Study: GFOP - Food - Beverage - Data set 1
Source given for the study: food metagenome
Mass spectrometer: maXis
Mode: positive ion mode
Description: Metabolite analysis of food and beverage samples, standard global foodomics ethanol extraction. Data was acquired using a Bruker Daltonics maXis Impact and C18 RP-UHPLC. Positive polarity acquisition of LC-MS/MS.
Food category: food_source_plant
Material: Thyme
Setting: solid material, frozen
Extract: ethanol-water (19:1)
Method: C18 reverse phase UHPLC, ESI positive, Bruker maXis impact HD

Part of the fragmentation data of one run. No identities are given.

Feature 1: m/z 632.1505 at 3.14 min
m/z 85.0268 -- 128 / 127.0377 -- 118 / 185.0426 -- 151 / 289.0716 -- 290 / 321.0925 -- 161 / 337.0541 -- 246 / 473.1075 -- 999 / 474.1071 -- 228 / 489.0694 -- 231 / 507.0821 -- 511

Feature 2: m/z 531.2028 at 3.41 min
m/z 140.0684 -- 42 / 363.0426 -- 38 / 369.1510 -- 999 / 370.1546 -- 174 / 381.0470 -- 107 / 473.1067 -- 50 / 489.0700 -- 59 / 528.1710 -- 65 / 529.1808 -- 37 / 531.2047 -- 290

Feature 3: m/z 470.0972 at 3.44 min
m/z 163.0392 -- 192 / 185.0440 -- 452 / 289.0670 -- 335 / 311.0530 -- 534 / 327.0146 -- 270 / 337.0538 -- 651 / 345.0289 -- 359 / 363.0378 -- 999 / 381.0467 -- 892 / 382.0555 -- 243

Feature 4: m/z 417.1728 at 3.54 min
m/z 105.0182 -- 33 / 127.0403 -- 52 / 159.0230 -- 27 / 163.0393 -- 46 / 167.0699 -- 236 / 167.1045 -- 26 / 181.0478 -- 28 / 237.0249 -- 30 / 319.1037 -- 51 / 417.1729 -- 999

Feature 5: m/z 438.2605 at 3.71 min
m/z 123.0444 -- 40 / 147.0432 -- 210 / 148.0472 -- 54 / 153.0184 -- 369 / 154.0202 -- 74 / 189.0496 -- 26 / 195.0292 -- 46 / 273.0749 -- 999 / 274.0793 -- 529 / 275.0816 -- 101

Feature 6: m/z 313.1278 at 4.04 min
m/z 105.0148 -- 54 / 105.0341 -- 389 / 139.0739 -- 130 / 149.0587 -- 999 / 150.0648 -- 98

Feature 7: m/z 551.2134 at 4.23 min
m/z 163.0391 -- 704 / 164.0422 -- 58 / 181.0510 -- 24 / 286.0452 -- 27 / 287.0517 -- 34 / 301.0710 -- 999 / 302.0748 -- 162 / 303.0768 -- 27 / 307.0811 -- 44 / 325.0917 -- 45

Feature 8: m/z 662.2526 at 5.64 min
m/z 524.1724 -- 137 / 529.2074 -- 91 / 556.1956 -- 143 / 557.2006 -- 110 / 597.1976 -- 151 / 598.2020 -- 83 / 629.2238 -- 999 / 630.2274 -- 561 / 631.2264 -- 309 / 662.2541 -- 270

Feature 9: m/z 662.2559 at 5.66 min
m/z 524.1734 -- 128 / 525.1760 -- 91 / 556.1932 -- 225 / 557.2018 -- 164 / 597.1963 -- 161 / 622.0358 -- 193 / 629.2256 -- 999 / 630.2285 -- 593 / 631.2263 -- 308 / 662.2578 -- 247

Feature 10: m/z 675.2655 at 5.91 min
m/z 573.2347 -- 193 / 574.2414 -- 72 / 601.2311 -- 94 / 602.2312 -- 52 / 632.2531 -- 61 / 633.2551 -- 999 / 634.2576 -- 660 / 635.2562 -- 262 / 636.2600 -- 86 / 675.2641 -- 493

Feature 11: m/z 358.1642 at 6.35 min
m/z 131.0011 -- 341 / 147.0309 -- 182 / 149.0121 -- 505 / 156.0364 -- 999 / 158.9964 -- 159 / 167.0216 -- 249 / 177.0070 -- 223 / 277.1384 -- 255 / 311.0643 -- 219 / 335.1887 -- 240

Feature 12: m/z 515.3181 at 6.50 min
m/z 104.1073 -- 140 / 124.9968 -- 104 / 184.0737 -- 999 / 185.0762 -- 65 / 500.3145 -- 52
